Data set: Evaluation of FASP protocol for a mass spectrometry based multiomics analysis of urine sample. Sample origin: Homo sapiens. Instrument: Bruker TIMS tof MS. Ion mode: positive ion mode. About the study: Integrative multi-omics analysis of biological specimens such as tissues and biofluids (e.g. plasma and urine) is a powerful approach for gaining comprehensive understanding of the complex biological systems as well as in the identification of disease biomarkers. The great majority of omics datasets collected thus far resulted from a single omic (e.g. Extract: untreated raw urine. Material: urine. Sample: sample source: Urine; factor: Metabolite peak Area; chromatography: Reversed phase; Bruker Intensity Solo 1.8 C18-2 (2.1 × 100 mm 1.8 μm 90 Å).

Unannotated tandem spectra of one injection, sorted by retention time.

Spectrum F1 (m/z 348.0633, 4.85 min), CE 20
{"m_z": [41.0385,43.0171,55.0508,58.0647,70.0638,72.0794,123.0409,129.1009,142.0456,157.0346,158.0426,174.1474,180.0816,217.0963], "rel": [94,91,57,42,41,38,53,39,40,62,84,100,54,41]}

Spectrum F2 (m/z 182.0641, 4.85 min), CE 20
{"m_z": [42.0332,43.0283,53.0380,54.0327,55.0144,69.0077,69.0442,122.0811,125.0221,136.0851,140.0431,165.0385,167.0404,182.0653], "rel": [100,53,20,20,27,31,36,19,21,19,49,29,54,20]}

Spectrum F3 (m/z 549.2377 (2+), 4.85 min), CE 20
{"m_z": [69.0349,70.0635,88.0376,116.0701,132.0637,229.1135,314.6324,399.1841,484.2099,505.1778,536.8494,549.2362,694.2640,699.3383], "rel": [15,68,29,14,19,33,18,41,22,15,18,100,15,15]}

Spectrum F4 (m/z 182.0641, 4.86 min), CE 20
{"m_z": [41.0382,42.0333,43.0283,51.0223,53.0375,55.0546,67.0277,68.0213,70.0145,140.0429,154.0698,165.0392,167.0415,182.0640], "rel": [8,100,83,8,10,11,10,9,8,20,10,19,68,47]}

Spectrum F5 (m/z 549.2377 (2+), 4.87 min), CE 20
{"m_z": [61.0286,70.0635,112.0843,165.0682,229.1150,399.1872,400.1807,470.1833,484.2081,502.2971,513.7222,541.1738,549.2379,870.3733], "rel": [25,47,27,20,25,30,26,21,22,20,43,21,100,22]}

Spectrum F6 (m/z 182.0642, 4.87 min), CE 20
{"m_z": [41.0383,42.0203,42.0330,43.0179,43.0281,45.0328,68.0229,121.0727,137.0443,140.0428,154.0706,165.0373,167.0413,182.0640], "rel": [8,11,62,18,28,9,9,14,13,20,9,28,88,100]}

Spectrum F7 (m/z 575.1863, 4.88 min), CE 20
{"m_z": [102.0517,110.0325,135.0285,152.0545,153.0592,157.1030,167.0303,180.0478,245.1447,274.0875,289.0800,292.1001,418.7031,508.2036], "rel": [4,11,14,100,6,4,5,4,6,6,5,4,4,4]}

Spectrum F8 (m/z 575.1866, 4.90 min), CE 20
{"m_z": [45.0331,135.0280,136.0591,152.0546,153.0554,164.0664,172.0955,240.0314,245.1488,274.0874,291.2238,306.0359,400.1860,547.7606], "rel": [4,9,4,100,4,4,4,4,4,12,4,4,4,4]}

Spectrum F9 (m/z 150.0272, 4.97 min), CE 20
{"m_z": [42.0333,42.7078,52.0306,53.0014,53.0125,53.9137,53.9989,55.0529,67.0281,68.9972,69.0076,69.1408,79.0525,107.0250], "rel": [86,5,20,17,94,5,23,31,100,28,57,12,13,20]}

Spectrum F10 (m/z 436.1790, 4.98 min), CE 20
{"m_z": [44.0496,55.0171,110.0215,166.0821,171.0100,184.0655,218.0770,247.1258,260.0523,271.0333,308.0630,332.1359,419.1541,436.1788], "rel": [33,46,65,63,50,49,58,43,59,49,36,35,43,100]}

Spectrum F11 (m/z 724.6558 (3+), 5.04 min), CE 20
{"m_z": [65.0358,145.0605,169.1330,171.0743,174.0825,202.0792,384.1785,388.1438,629.2433,699.9807,724.6564,757.5922,892.4006,892.9147], "rel": [14,16,13,13,26,31,14,21,14,17,100,12,27,15]}

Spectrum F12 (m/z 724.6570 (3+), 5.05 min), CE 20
{"m_z": [61.0261,70.0657,171.0755,197.1242,202.0806,226.1530,367.1449,388.1374,442.2246,642.4501,699.6471,724.6561,892.4204,892.9174], "rel": [29,59,32,31,46,29,100,78,40,32,36,57,33,45]}

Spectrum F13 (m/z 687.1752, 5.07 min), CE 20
{"m_z": [189.0354,190.0403,207.0457,355.0813,356.0868], "rel": [100,4,5,89,7]}

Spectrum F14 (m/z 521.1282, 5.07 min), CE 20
{"m_z": [44.0491,72.0796,97.0555,103.0513,138.9993,156.0745,165.0756,166.1222,174.0851,295.1393,301.1321,334.1351,359.0232,385.1427], "rel": [69,73,85,66,71,90,65,82,74,66,69,100,74,85]}

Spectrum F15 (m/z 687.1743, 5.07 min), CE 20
{"m_z": [189.0357,190.0384,207.0462,355.0816,356.0836], "rel": [100,9,4,47,8]}

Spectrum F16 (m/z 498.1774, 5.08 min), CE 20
{"m_z": [57.0318,137.0566,149.0974,166.0715,171.0866,199.0463,213.1223,224.0664,240.9747,254.1014,265.1659,280.0839,395.8217,455.1267], "rel": [54,59,63,63,100,71,58,42,47,49,46,65,71,67]}

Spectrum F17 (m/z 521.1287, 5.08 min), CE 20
{"m_z": [110.0690,138.0534,166.0838,181.0676,191.0417,191.1049,213.0832,242.0810,284.1592,297.1009,347.0749,357.1251,429.6707,503.5341], "rel": [34,26,100,55,34,35,27,32,33,25,33,35,33,38]}

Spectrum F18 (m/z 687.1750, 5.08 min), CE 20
{"m_z": [189.0351,190.0393,355.0806,356.0842,521.1275], "rel": [100,8,45,7,3]}

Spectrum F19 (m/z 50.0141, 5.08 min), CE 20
{"m_z": [45.0324,50.0140], "rel": [4,100]}

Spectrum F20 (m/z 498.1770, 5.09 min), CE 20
{"m_z": [121.0796,123.0435,124.0483,136.0595,146.0311,166.0704,166.0844,167.0506,201.1187,218.0789,283.1007,316.1457,331.1935,355.1995], "rel": [32,33,43,39,48,100,58,34,34,35,38,34,34,46]}

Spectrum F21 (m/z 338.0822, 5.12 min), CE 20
{"m_z": [70.0783,95.7900,122.0561,144.0416,145.0441,150.0533,162.0525,163.0554,173.1263,338.0826], "rel": [3,3,5,45,6,5,100,9,8,5]}

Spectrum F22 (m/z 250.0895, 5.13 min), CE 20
{"m_z": [41.0380,43.0164,43.0535,44.0483,57.0332,67.0163,67.0293,119.0330,120.0311,122.0219,136.0593,137.0621,250.0907], "rel": [4,3,4,4,4,6,3,18,4,4,100,6,5]}

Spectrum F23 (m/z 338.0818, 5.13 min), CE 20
{"m_z": [46.2798,72.0441,114.0913,116.0482,122.0580,144.0422,150.0528,162.0525,163.0556,166.0858,173.1239,194.0999,338.0818], "rel": [4,4,3,8,10,64,10,100,7,5,8,3,13]}

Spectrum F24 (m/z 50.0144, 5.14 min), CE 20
{"m_z": [47.4171,47.9261,50.0144], "rel": [2,2,100]}

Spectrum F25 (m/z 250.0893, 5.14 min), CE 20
{"m_z": [43.0176,57.0324,67.0283,119.0325,136.0596,137.0620,250.0878], "rel": [3,5,4,14,100,7,3]}

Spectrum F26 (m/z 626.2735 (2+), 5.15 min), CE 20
{"m_z": [70.0636,116.0668,151.0586,164.0802,166.0715,167.1262,286.1344,383.1842,469.7098,483.7066,484.2118,626.2743,699.3063,823.3543], "rel": [24,7,9,6,12,6,15,11,7,8,7,100,7,7]}

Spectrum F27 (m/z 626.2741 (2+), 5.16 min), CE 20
{"m_z": [44.0488,70.0647,116.0697,151.0606,171.0749,173.0845,210.0883,268.1219,274.0898,483.7093,617.7717,626.2736,628.2592,699.2936], "rel": [9,14,7,6,6,7,6,6,6,11,6,100,9,6]}

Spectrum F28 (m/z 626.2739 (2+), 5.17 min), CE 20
{"m_z": [68.0487,70.0637,116.0682,171.0743,286.1333,335.0921,383.1888,425.1667,454.5356,484.2123,495.2227,553.2538,626.2742,671.3036], "rel": [8,14,8,9,7,7,14,7,7,7,8,14,100,8]}

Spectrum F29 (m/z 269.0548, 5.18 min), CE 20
{"m_z": [45.0326,46.0662,53.0387,61.0834,69.0428,97.0071,112.0183,124.0187,136.0738,152.0138,180.0083,181.0111,182.0056,211.1038], "rel": [4,4,4,3,3,4,4,9,4,16,100,8,5,4]}

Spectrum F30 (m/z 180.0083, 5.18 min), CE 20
{"m_z": [42.0333,44.9785,52.0183,53.0373,55.0400,65.0372,69.0334,124.0217,133.0748,138.0517,152.0146,152.0754,163.0829,163.1732], "rel": [38,49,41,100,32,33,37,99,64,33,68,33,63,73]}

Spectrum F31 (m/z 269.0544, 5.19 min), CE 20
{"m_z": [42.0343,53.0380,56.0480,69.0330,73.0272,81.0316,97.0087,108.0418,124.0203,136.0374,152.0148,180.0089,181.0120,182.1277], "rel": [5,5,5,4,7,6,7,4,10,5,9,100,5,4]}

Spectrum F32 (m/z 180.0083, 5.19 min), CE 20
{"m_z": [42.0333,43.0163,44.9779,53.0370,55.0414,59.9893,66.0321,107.0832,122.0586,123.0886,125.1025,134.0043,152.0149,152.0786], "rel": [44,50,99,67,53,62,45,42,84,46,61,43,100,72]}

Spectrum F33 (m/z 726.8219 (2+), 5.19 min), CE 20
{"m_z": [166.0470,201.0830,240.0966,258.1021,270.0604,380.1837,440.2102,480.5843,558.7516,696.5773,710.3262,726.8218,728.3245,728.8293], "rel": [6,12,5,8,8,5,6,5,5,6,6,100,5,7]}

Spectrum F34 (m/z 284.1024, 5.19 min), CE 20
{"m_z": [43.0172,45.0332,55.0278,57.0325,110.0327,137.0427,151.0589,152.0626,169.1305], "rel": [4,7,3,3,13,6,100,4,4]}

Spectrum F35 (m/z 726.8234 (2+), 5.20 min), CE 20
{"m_z": [137.0415,159.0733,167.0795,171.0753,172.0668,173.0903,201.0813,230.1126,258.1044,268.1270,383.1891,604.2187,726.8221,728.3303], "rel": [8,8,10,12,7,14,14,8,9,8,7,7,100,12]}

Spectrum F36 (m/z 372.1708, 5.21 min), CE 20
{"m_z": [41.0392,45.0324,57.0695,95.0584,112.0847,178.1303,196.1411,197.1452], "rel": [3,3,4,16,21,8,100,9]}

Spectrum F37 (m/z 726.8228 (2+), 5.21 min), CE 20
{"m_z": [68.0463,180.0086,212.1019,229.0981,272.1516,286.1406,289.9513,317.1412,470.1697,533.2324,568.2643,577.7639,605.8314,726.8215], "rel": [10,13,7,8,9,15,8,10,7,14,9,9,7,100]}

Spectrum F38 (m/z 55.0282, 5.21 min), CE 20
{"m_z": [49.9790], "rel": [100]}

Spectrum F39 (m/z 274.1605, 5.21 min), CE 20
{"m_z": [43.0174,44.0503,45.0320,59.0666,60.0797,70.0650,71.0478,72.0803,85.0289,113.0594,176.9921,199.0797,215.0885,255.2381], "rel": [100,27,48,29,54,29,28,22,54,78,27,23,25,20]}

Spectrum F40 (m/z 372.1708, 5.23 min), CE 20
{"m_z": [95.0591,112.0851,178.1314,196.1413,197.1442], "rel": [6,20,14,100,14]}

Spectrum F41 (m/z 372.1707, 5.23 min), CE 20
{"m_z": [95.0584,112.0847,178.1311,196.1410,197.1439,372.1718], "rel": [8,24,8,100,8,4]}

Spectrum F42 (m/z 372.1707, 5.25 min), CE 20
{"m_z": [95.0581,112.0854,178.1316,196.1410,197.1430], "rel": [13,21,12,100,11]}

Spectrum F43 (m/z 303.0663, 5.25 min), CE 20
{"m_z": [43.0176,45.0337,53.0372,57.0328,60.0800,85.0270,127.0367,128.0408,191.1022], "rel": [4,6,5,5,10,14,100,5,3]}

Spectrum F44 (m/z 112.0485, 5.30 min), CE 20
{"m_z": [40.0171,41.2668,41.7401,44.0112,44.9834,47.0800,52.0167,54.0317,58.9263,67.0266,68.0488,71.0235,76.7922,95.0199], "rel": [90,15,17,30,75,15,18,68,15,58,83,100,15,75]}

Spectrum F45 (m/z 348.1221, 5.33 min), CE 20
{"m_z": [84.0805,122.0336,137.0576,138.0611,159.0259], "rel": [5,21,100,5,4]}

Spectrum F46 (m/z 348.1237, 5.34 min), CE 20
{"m_z": [45.0575,57.0324,70.0629,73.0283,84.0786,122.0334,125.0676,132.0430,137.0567,138.0601,142.0455,156.0978,302.1136,331.1239], "rel": [4,5,5,5,7,8,5,4,100,17,4,4,3,5]}

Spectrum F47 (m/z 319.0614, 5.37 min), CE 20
{"m_z": [43.0172,43.0546,45.0325,55.0154,60.0795,71.0482,86.9940,97.0281,113.0220,143.0315,144.0340,145.0357,211.0831,212.0868], "rel": [6,4,11,5,3,7,4,5,4,100,4,3,7,3]}

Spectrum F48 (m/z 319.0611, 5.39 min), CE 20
{"m_z": [41.0388,43.0172,45.0324,53.0379,55.0171,57.0324,60.0800,69.0315,125.0206,143.0314,145.0375,211.0821,301.1131], "rel": [5,10,13,3,8,6,3,11,3,100,4,4,6]}

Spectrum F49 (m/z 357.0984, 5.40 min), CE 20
{"m_z": [42.0332,45.0343,108.0543,122.0573,124.0488,165.0998,180.0621,180.0994,181.0689,182.0747,183.0630,223.0793,226.0922,340.0997], "rel": [20,13,15,14,33,14,13,14,100,34,23,17,14,21]}

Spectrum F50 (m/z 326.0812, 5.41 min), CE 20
{"m_z": [45.0332,46.0353,46.0657,53.0388,55.0169,85.0305,122.0565,145.0469,150.0534,150.0909,175.0466,192.0606,211.1647,326.0844], "rel": [38,18,17,21,18,18,54,17,100,17,20,19,18,42]}

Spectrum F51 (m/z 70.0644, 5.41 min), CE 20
{"m_z": [43.0542,48.0687,66.6942,70.0619], "rel": [40,18,18,100]}

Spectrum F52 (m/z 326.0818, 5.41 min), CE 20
{"m_z": [41.0379,43.0176,60.0805,121.0268,122.0578,132.0424,133.0502,149.0452,150.0525,151.0569,152.0298,152.0675,182.0767,248.0872], "rel": [19,18,23,17,19,19,17,16,100,32,24,27,34,21]}

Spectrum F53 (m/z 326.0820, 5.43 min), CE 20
{"m_z": [45.0333,57.0319,60.9864,61.0392,70.0654,80.0479,85.0273,122.0582,133.0506,148.9268,150.0533,150.0816,166.0977,205.0952], "rel": [28,27,21,23,19,19,75,88,19,20,100,17,20,19]}

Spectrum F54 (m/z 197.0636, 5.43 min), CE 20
{"m_z": [41.0377,42.0331,55.0533,56.0484,57.0440,57.0686,59.0484,69.0442,95.0584,96.0438,142.0598,152.0696,169.0697,197.0644], "rel": [9,49,10,9,100,56,8,17,22,8,8,9,48,19]}

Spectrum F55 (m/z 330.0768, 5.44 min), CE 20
{"m_z": [42.0338,44.0485,45.0322,52.9999,57.0298,57.0699,70.0654,80.0489,84.0447,108.0421,136.0376,137.0765,154.0477,294.0578], "rel": [11,5,6,7,7,6,7,6,5,10,100,5,19,6]}

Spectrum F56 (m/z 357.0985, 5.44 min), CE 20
{"m_z": [72.0795,122.0570,124.0482,136.0732,148.0364,180.0972,181.0690,182.0788,183.0619,183.1071,190.6234,223.0802,339.0910,357.1019], "rel": [18,11,34,23,17,11,100,14,14,11,10,24,20,12]}

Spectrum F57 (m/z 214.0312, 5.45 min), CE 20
{"m_z": [42.0335,43.0041,43.0187,51.0221,53.0006,54.0107,55.0541,73.0848,121.0963,139.0002,140.0032,155.0940,170.0775,196.1660], "rel": [7,5,7,8,6,7,4,6,5,100,11,5,14,5]}

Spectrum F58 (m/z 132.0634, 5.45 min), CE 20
{"m_z": [56.0486,67.9813,80.0715,92.9988], "rel": [100,15,15,15]}

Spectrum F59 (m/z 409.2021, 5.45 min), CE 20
{"m_z": [41.0387,85.0823,120.0786,129.0988,138.9996,169.0693,182.0755,197.0647,203.0655,227.0965,232.0927,234.1095,244.1240,409.2024], "rel": [16,15,14,23,43,25,29,100,19,20,14,50,23,45]}

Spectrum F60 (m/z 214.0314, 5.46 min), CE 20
{"m_z": [42.0336,43.0280,50.0144,53.0014,54.0408,55.0172,56.0614,58.0547,97.0360,139.0000,140.0029,170.0791,185.1033,197.0873], "rel": [7,7,6,6,5,13,5,8,5,100,8,12,15,6]}

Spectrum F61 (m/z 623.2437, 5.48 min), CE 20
{"m_z": [132.0645,180.0850,181.0864,312.1270,313.1300], "rel": [4,100,7,20,3]}

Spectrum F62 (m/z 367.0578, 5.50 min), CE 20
{"m_z": [45.0323,61.0371,101.0222,136.0427,174.0898,184.0749,190.0829,191.0886,192.0983,197.0667,225.0532,236.0738,277.0956,338.1090], "rel": [14,19,15,15,23,14,100,14,17,17,13,41,19,13]}

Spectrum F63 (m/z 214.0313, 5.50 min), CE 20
{"m_z": [43.0284,43.0527,53.0022,53.0374,55.0180,57.0432,70.0635,83.0120,95.0104,109.0726,139.0006,169.0704,170.0785,185.1003], "rel": [23,13,14,16,21,10,15,9,10,9,100,9,12,33]}

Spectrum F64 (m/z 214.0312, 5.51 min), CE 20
{"m_z": [40.0255,42.0337,43.0174,43.0286,53.0378,55.0171,58.0513,70.0637,81.0335,108.0423,139.0007,168.0247,170.0778,185.1019], "rel": [10,6,17,13,11,18,18,38,11,9,100,10,23,18]}

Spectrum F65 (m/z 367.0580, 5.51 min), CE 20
{"m_z": [57.0441,61.0419,72.0781,83.0835,84.0809,133.0008,190.0590,190.0838,191.1068,191.1146,192.1017,199.1051,236.0754,253.0947], "rel": [17,23,23,18,26,23,37,100,16,21,15,20,17,16]}

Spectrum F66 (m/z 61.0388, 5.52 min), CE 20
{"m_z": [41.6615], "rel": [100]}

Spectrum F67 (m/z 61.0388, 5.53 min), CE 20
{"m_z": [45.3937,56.3361], "rel": [100,100]}

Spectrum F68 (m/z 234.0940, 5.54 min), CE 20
{"m_z": [41.0390,43.0174,43.0541,45.0518,55.0171,72.0431,72.0810,73.0633,90.0506,107.0502,117.0615,144.0642,170.0772,198.0751], "rel": [8,12,10,11,100,22,7,8,9,11,8,10,9,19]}

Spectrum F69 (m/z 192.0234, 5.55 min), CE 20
{"m_z": [40.8077,43.0178,45.3958,46.0078,53.0381,81.0381,86.9896,115.0580,129.0640,130.0586,138.0356,146.0938], "rel": [9,57,9,9,63,53,37,75,34,29,44,100]}

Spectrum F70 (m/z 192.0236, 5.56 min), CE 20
{"m_z": [41.0371,42.0324,45.8608,49.3919,51.0211,51.2155,53.0377,64.5653,67.0412,68.1421,69.9496,118.0634,164.3680,165.1003], "rel": [92,100,18,18,84,18,98,18,98,20,18,45,20,84]}

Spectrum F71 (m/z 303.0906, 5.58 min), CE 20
{"m_z": [43.0176,52.0298,60.0799,67.0533,85.0274,123.0785,127.0364,133.5862,169.0567,197.0766,225.0732,225.1090,267.0742,303.0919], "rel": [43,16,100,27,100,23,20,17,18,46,17,17,16,36]}

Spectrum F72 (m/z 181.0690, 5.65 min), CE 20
{"m_z": [41.0376,42.0334,52.0174,67.0288,69.0312,69.0440,72.0794,94.0383,100.0393,110.0691,135.0640,138.0637,163.0603,181.0674], "rel": [9,80,9,43,20,9,9,14,9,29,16,80,14,100]}

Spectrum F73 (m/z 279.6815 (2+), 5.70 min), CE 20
{"m_z": [53.0378,56.0489,58.0646,60.0793,70.0637,84.0451,107.0478,128.1034,130.0479,183.1458,206.1486,206.6510,279.6811,306.2139], "rel": [24,39,97,26,24,26,54,26,63,25,100,31,100,23]}

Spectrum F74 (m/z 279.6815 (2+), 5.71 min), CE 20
{"m_z": [42.0336,44.0491,58.0641,70.0642,84.0429,120.0779,130.0475,153.6095,183.1464,183.6482,206.1485,206.6507,279.6808,306.2135], "rel": [14,23,100,36,19,21,16,14,28,14,59,14,76,20]}

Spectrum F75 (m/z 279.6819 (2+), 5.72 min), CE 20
{"m_z": [41.0382,44.0491,58.0644,60.0801,70.0643,84.0795,107.0476,120.0782,183.1462,206.1487,206.6510,240.1683,279.6815,306.2137], "rel": [10,11,100,10,11,11,11,18,38,60,15,11,48,22]}

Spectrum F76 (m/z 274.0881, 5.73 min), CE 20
{"m_z": [43.0175,43.0558,44.0494,55.0168,55.0534,56.0498,57.0329,57.0496,60.0431,60.0801,67.0541,69.0690,110.0691,197.0428], "rel": [99,54,54,59,100,46,92,51,92,82,56,62,57,77]}

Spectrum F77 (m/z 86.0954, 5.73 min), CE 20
{"m_z": [41.0385,43.0544,44.0485,86.0989], "rel": [100,61,35,72]}

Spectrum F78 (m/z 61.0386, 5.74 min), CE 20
{"m_z": [49.8791], "rel": [100]}

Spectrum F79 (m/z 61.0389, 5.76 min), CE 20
{"m_z": [43.9836], "rel": [100]}

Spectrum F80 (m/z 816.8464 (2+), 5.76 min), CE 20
{"m_z": [197.0406,197.0643,238.0388,256.0769,274.0859,275.0901,292.0977,367.1886,385.1976,655.5203,671.7996,685.3810,752.8068,816.8417], "rel": [37,29,31,35,100,36,68,35,32,33,37,32,36,34]}

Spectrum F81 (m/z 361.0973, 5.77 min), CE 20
{"m_z": [43.0174,70.0292,130.0488,157.0737,183.1115,184.0929,185.0682,186.0710,201.1178,203.0645,214.0173,231.0573,301.0702,361.0964], "rel": [5,5,3,12,7,7,100,8,4,5,4,7,3,17]}

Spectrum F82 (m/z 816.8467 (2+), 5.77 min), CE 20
{"m_z": [138.0483,186.0718,197.0396,274.0873,292.0969,293.1010,357.2079,367.1955,444.7328,579.1677,590.2720,671.3008,685.3775,816.8470], "rel": [19,23,27,98,37,18,18,21,24,16,52,100,17,41]}

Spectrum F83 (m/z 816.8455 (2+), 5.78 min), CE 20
{"m_z": [186.0738,196.0587,197.0413,197.0632,215.0496,274.0872,280.1613,292.0989,385.2050,483.2826,671.3026,671.7996,685.3746,816.8421], "rel": [22,18,35,25,32,100,25,51,25,22,42,52,26,30]}

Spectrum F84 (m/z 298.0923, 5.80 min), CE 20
{"m_z": [41.0382,43.0169,45.0328,46.9944,49.0093,57.0325,60.0792,61.0100,81.0318,85.0265,95.0458,119.0329,136.0592,163.0393], "rel": [5,8,4,4,6,4,7,18,6,4,4,15,100,5]}

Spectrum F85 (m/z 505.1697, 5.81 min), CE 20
{"m_z": [115.0734,121.0257,133.0823,140.0430,197.0641,198.0691], "rel": [15,5,3,25,100,6]}

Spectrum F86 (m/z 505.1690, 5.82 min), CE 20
{"m_z": [115.0734,121.0269,133.0838,140.0435,141.0168,182.0403,197.0637,198.0654], "rel": [8,6,9,15,4,7,100,6]}

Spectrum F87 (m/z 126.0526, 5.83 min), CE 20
{"m_z": [41.0379,68.9593,102.0708], "rel": [100,18,18]}

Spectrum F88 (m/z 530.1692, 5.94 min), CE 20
{"m_z": [118.0631,144.0782,146.0575,159.0884,170.0580,188.0677,189.0708,205.0942,206.0972], "rel": [12,5,39,7,4,100,13,52,10]}

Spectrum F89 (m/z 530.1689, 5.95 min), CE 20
{"m_z": [118.0636,132.0784,143.0707,144.0788,146.0576,147.0614,159.0894,170.0575,188.0680,189.0703,205.0939,206.0970], "rel": [8,4,4,6,52,4,7,4,100,11,67,9]}

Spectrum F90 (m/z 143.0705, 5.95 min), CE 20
{"m_z": [50.0146,51.0219,53.0368,63.0218,64.0273,65.0373,87.0218,89.0389,91.0520,115.0522,116.0581,117.0551,117.0676,143.0708], "rel": [17,100,10,24,14,46,10,13,11,94,11,11,14,68]}

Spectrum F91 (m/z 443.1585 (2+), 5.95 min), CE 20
{"m_z": [44.0486,45.0330,46.0675,74.0036,86.0960,113.0409,146.0574,170.0421,181.0742,188.0683,205.0920,285.0695,407.1673,604.2305], "rel": [45,41,26,48,34,27,100,22,30,61,47,24,24,20]}
